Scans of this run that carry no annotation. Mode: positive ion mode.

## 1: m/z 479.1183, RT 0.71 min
[m/z 80.9486 intensiteit 15, m/z 82.9455 intensiteit 8, m/z 203.0527 intensiteit 100, m/z 237.0521 intensiteit 55, m/z 255.0254 intensiteit 4, m/z 255.0634 intensiteit 5, m/z 281.0421 intensiteit 81, m/z 299.0529 intensiteit 40, m/z 435.1293 intensiteit 3, m/z 479.1176 intensiteit 52]

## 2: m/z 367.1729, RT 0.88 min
[m/z 108.0561 intensiteit 6, m/z 163.0755 intensiteit 2, m/z 176.0568 intensiteit 100, m/z 190.0716 intensiteit 3, m/z 192.0514 intensiteit 3, m/z 219.0753 intensiteit 12, m/z 287.1357 intensiteit 3, m/z 308.0985 intensiteit 33, m/z 349.1389 intensiteit 3, m/z 367.1721 intensiteit 80]

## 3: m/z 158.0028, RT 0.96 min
[m/z 78.9977 intensiteit 20, m/z 84.9603 intensiteit 2, m/z 97.0081 intensiteit 59, m/z 106.9923 intensiteit 83, m/z 111.9685 intensiteit 2, m/z 125.0027 intensiteit 100, m/z 158.0035 intensiteit 2]

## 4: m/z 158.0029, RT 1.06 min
[m/z 78.9977 intensiteit 20, m/z 97.0081 intensiteit 60, m/z 98.0606 intensiteit 3, m/z 106.9923 intensiteit 90, m/z 125.0028 intensiteit 100, m/z 140.0705 intensiteit 2, m/z 158.0031 intensiteit 3]

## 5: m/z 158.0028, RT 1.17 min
[m/z 78.9977 intensiteit 20, m/z 97.0081 intensiteit 59, m/z 98.0606 intensiteit 3, m/z 106.9924 intensiteit 86, m/z 125.0028 intensiteit 100, m/z 158.0028 intensiteit 2]

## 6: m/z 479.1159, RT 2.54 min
[m/z 203.0525 intensiteit 100, m/z 237.0521 intensiteit 58, m/z 253.0487 intensiteit 7, m/z 255.0618 intensiteit 8, m/z 271.1709 intensiteit 6, m/z 281.0419 intensiteit 90, m/z 299.0517 intensiteit 37, m/z 435.1288 intensiteit 8, m/z 461.1433 intensiteit 7, m/z 479.1112 intensiteit 52]

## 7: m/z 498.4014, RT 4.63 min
[m/z 100.1125 intensiteit 17, m/z 182.1538 intensiteit 5, m/z 209.1649 intensiteit 21, m/z 210.1490 intensiteit 17, m/z 226.1915 intensiteit 6, m/z 229.1551 intensiteit 3, m/z 326.2793 intensiteit 3, m/z 336.2281 intensiteit 8, m/z 435.3329 intensiteit 27, m/z 453.3434 intensiteit 100]

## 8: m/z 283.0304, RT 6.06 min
[m/z 95.0860 intensiteit 4, m/z 99.0445 intensiteit 5, m/z 107.0858 intensiteit 4, m/z 119.0856 intensiteit 5, m/z 205.1222 intensiteit 6, m/z 247.1317 intensiteit 7, m/z 265.1445 intensiteit 7, m/z 266.9986 intensiteit 10, m/z 268.9784 intensiteit 100, m/z 270.9582 intensiteit 7]

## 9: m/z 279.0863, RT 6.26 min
[m/z 99.0445 intensiteit 16, m/z 145.0287 intensiteit 17, m/z 149.0235 intensiteit 14, m/z 163.0390 intensiteit 100, m/z 173.0230 intensiteit 15, m/z 191.0340 intensiteit 32, m/z 243.1372 intensiteit 16, m/z 261.0759 intensiteit 35, m/z 261.1129 intensiteit 15, m/z 261.1475 intensiteit 15]

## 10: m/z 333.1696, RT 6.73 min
[m/z 103.0759 intensiteit 21, m/z 109.0651 intensiteit 38, m/z 131.0494 intensiteit 22, m/z 177.0546 intensiteit 21, m/z 205.0844 intensiteit 40, m/z 241.1231 intensiteit 28, m/z 287.1646 intensiteit 24, m/z 301.1431 intensiteit 27, m/z 315.1591 intensiteit 23, m/z 333.1686 intensiteit 100]

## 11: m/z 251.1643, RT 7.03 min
[m/z 99.0446 intensiteit 39, m/z 107.0859 intensiteit 27, m/z 109.1015 intensiteit 35, m/z 131.0858 intensiteit 26, m/z 133.1013 intensiteit 38, m/z 173.1326 intensiteit 36, m/z 175.1120 intensiteit 30, m/z 191.1433 intensiteit 40, m/z 233.1535 intensiteit 100, m/z 251.1628 intensiteit 53]

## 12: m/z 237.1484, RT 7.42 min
[m/z 85.0654 intensiteit 39, m/z 107.0860 intensiteit 36, m/z 121.1015 intensiteit 35, m/z 133.1011 intensiteit 31, m/z 159.1171 intensiteit 37, m/z 191.1068 intensiteit 41, m/z 191.1435 intensiteit 36, m/z 199.0969 intensiteit 35, m/z 219.1380 intensiteit 77, m/z 237.1468 intensiteit 100]

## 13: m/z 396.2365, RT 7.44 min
[m/z 224.1260 intensiteit 14, m/z 266.1727 intensiteit 7, m/z 315.1591 intensiteit 6, m/z 333.1687 intensiteit 8, m/z 344.9761 intensiteit 29, m/z 346.9560 intensiteit 48, m/z 361.0071 intensiteit 25, m/z 364.2091 intensiteit 100, m/z 379.1743 intensiteit 9, m/z 396.2362 intensiteit 33]

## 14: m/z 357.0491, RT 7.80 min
[m/z 91.0579 intensiteit 100, m/z 93.0371 intensiteit 4, m/z 140.1072 intensiteit 7, m/z 141.1103 intensiteit 4, m/z 154.1229 intensiteit 3, m/z 168.1386 intensiteit 3, m/z 324.9864 intensiteit 18, m/z 339.1592 intensiteit 3, m/z 341.0171 intensiteit 4, m/z 342.9974 intensiteit 25]

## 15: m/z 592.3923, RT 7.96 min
[m/z 89.0603 intensiteit 2, m/z 192.1387 intensiteit 3, m/z 219.0950 intensiteit 2, m/z 363.2254 intensiteit 22, m/z 405.2724 intensiteit 26, m/z 419.2900 intensiteit 4, m/z 592.3941 intensiteit 100]

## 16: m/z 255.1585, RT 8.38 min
[m/z 93.0704 intensiteit 28, m/z 95.0860 intensiteit 14, m/z 107.0860 intensiteit 16, m/z 109.1016 intensiteit 22, m/z 135.0805 intensiteit 20, m/z 139.0754 intensiteit 14, m/z 149.1327 intensiteit 15, m/z 163.0752 intensiteit 13, m/z 195.1381 intensiteit 100, m/z 255.1576 intensiteit 76]

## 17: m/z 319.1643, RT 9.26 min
[m/z 95.0861 intensiteit 4, m/z 113.0601 intensiteit 100, m/z 114.0634 intensiteit 61, m/z 143.0679 intensiteit 33, m/z 207.0394 intensiteit 72, m/z 210.1853 intensiteit 7, m/z 242.2115 intensiteit 43, m/z 255.2425 intensiteit 3, m/z 301.1784 intensiteit 6, m/z 319.1616 intensiteit 15]

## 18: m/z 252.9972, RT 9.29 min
[m/z 95.0861 intensiteit 3, m/z 98.9847 intensiteit 100, m/z 105.0339 intensiteit 20, m/z 109.1015 intensiteit 3, m/z 119.0858 intensiteit 3, m/z 121.1015 intensiteit 3, m/z 133.1013 intensiteit 3, m/z 163.0754 intensiteit 20, m/z 189.1637 intensiteit 3, m/z 235.1695 intensiteit 3]

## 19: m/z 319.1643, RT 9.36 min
[m/z 95.0860 intensiteit 5, m/z 113.0601 intensiteit 87, m/z 114.0634 intensiteit 54, m/z 143.0679 intensiteit 42, m/z 150.0995 intensiteit 5, m/z 207.0394 intensiteit 100, m/z 210.1855 intensiteit 6, m/z 242.2115 intensiteit 31, m/z 301.1779 intensiteit 7, m/z 319.1606 intensiteit 21]

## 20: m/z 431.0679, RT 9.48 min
[m/z 81.0706 intensiteit 2, m/z 91.0579 intensiteit 87, m/z 93.0370 intensiteit 3, m/z 95.0862 intensiteit 2, m/z 114.0737 intensiteit 2, m/z 326.9643 intensiteit 4, m/z 344.9764 intensiteit 100, m/z 415.0371 intensiteit 17]

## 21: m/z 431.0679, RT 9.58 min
[m/z 75.0266 intensiteit 2, m/z 91.0579 intensiteit 86, m/z 93.0371 intensiteit 4, m/z 95.0860 intensiteit 2, m/z 326.9633 intensiteit 3, m/z 344.9765 intensiteit 100, m/z 415.0366 intensiteit 17]

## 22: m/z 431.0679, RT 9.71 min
[m/z 75.0266 intensiteit 3, m/z 81.0704 intensiteit 3, m/z 91.0579 intensiteit 88, m/z 93.0371 intensiteit 4, m/z 93.0703 intensiteit 3, m/z 95.0860 intensiteit 3, m/z 107.0856 intensiteit 3, m/z 326.9659 intensiteit 4, m/z 344.9764 intensiteit 100, m/z 415.0361 intensiteit 18]

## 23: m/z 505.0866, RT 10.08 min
[m/z 91.0579 intensiteit 38, m/z 93.0705 intensiteit 2, m/z 149.0449 intensiteit 20, m/z 167.0555 intensiteit 28, m/z 299.0619 intensiteit 6, m/z 344.9759 intensiteit 2, m/z 400.9842 intensiteit 16, m/z 402.9639 intensiteit 19, m/z 418.9951 intensiteit 100, m/z 489.0545 intensiteit 3]

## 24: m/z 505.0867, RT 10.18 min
[m/z 91.0579 intensiteit 39, m/z 149.0449 intensiteit 20, m/z 167.0555 intensiteit 29, m/z 299.0614 intensiteit 3, m/z 344.9761 intensiteit 3, m/z 400.9843 intensiteit 14, m/z 402.9640 intensiteit 18, m/z 418.9953 intensiteit 100, m/z 489.0565 intensiteit 3]

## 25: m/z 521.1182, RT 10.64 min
[m/z 91.0583 intensiteit 3, m/z 149.0450 intensiteit 4, m/z 167.0556 intensiteit 5, m/z 210.1851 intensiteit 3, m/z 223.0637 intensiteit 70, m/z 225.0430 intensiteit 86, m/z 227.0223 intensiteit 20, m/z 281.0508 intensiteit 14, m/z 283.0306 intensiteit 6, m/z 299.0617 intensiteit 100]

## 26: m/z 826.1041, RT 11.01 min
[m/z 91.0580 intensiteit 100, m/z 149.0452 intensiteit 31, m/z 167.0556 intensiteit 67, m/z 223.0629 intensiteit 24, m/z 225.0435 intensiteit 26, m/z 299.0609 intensiteit 39, m/z 344.9766 intensiteit 39, m/z 418.9944 intensiteit 37, m/z 534.9698 intensiteit 43, m/z 668.9570 intensiteit 59]

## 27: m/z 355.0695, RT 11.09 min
[m/z 81.0706 intensiteit 4, m/z 91.0579 intensiteit 100, m/z 93.0372 intensiteit 5, m/z 114.0737 intensiteit 4, m/z 133.1013 intensiteit 3, m/z 266.9989 intensiteit 4, m/z 268.9782 intensiteit 28, m/z 285.0096 intensiteit 85, m/z 303.0203 intensiteit 22, m/z 355.0702 intensiteit 53]

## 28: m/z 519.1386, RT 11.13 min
[m/z 91.0580 intensiteit 19, m/z 149.0449 intensiteit 20, m/z 167.0554 intensiteit 34, m/z 239.0950 intensiteit 6, m/z 281.0510 intensiteit 13, m/z 283.0301 intensiteit 9, m/z 299.0616 intensiteit 100, m/z 344.9768 intensiteit 22, m/z 359.0274 intensiteit 9, m/z 415.0364 intensiteit 7]

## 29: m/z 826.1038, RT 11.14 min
[m/z 91.0580 intensiteit 100, m/z 149.0449 intensiteit 55, m/z 167.0556 intensiteit 66, m/z 223.0645 intensiteit 25, m/z 225.0423 intensiteit 34, m/z 299.0618 intensiteit 35, m/z 344.9772 intensiteit 51, m/z 418.9962 intensiteit 35, m/z 534.9689 intensiteit 37, m/z 668.9575 intensiteit 59]

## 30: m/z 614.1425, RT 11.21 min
[m/z 91.0579 intensiteit 100, m/z 149.0448 intensiteit 35, m/z 167.0554 intensiteit 50, m/z 225.0428 intensiteit 29, m/z 299.0618 intensiteit 86, m/z 344.9764 intensiteit 69, m/z 359.0282 intensiteit 47, m/z 415.0366 intensiteit 62, m/z 418.9951 intensiteit 42, m/z 475.0042 intensiteit 30]

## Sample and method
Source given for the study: environmental samples
Instrument: Q Exactive
Preparation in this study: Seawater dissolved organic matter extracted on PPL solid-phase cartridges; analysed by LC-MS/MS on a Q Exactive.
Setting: coastal survey (MBHUI)
Material: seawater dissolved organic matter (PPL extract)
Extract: PPL solid phase extraction
Project: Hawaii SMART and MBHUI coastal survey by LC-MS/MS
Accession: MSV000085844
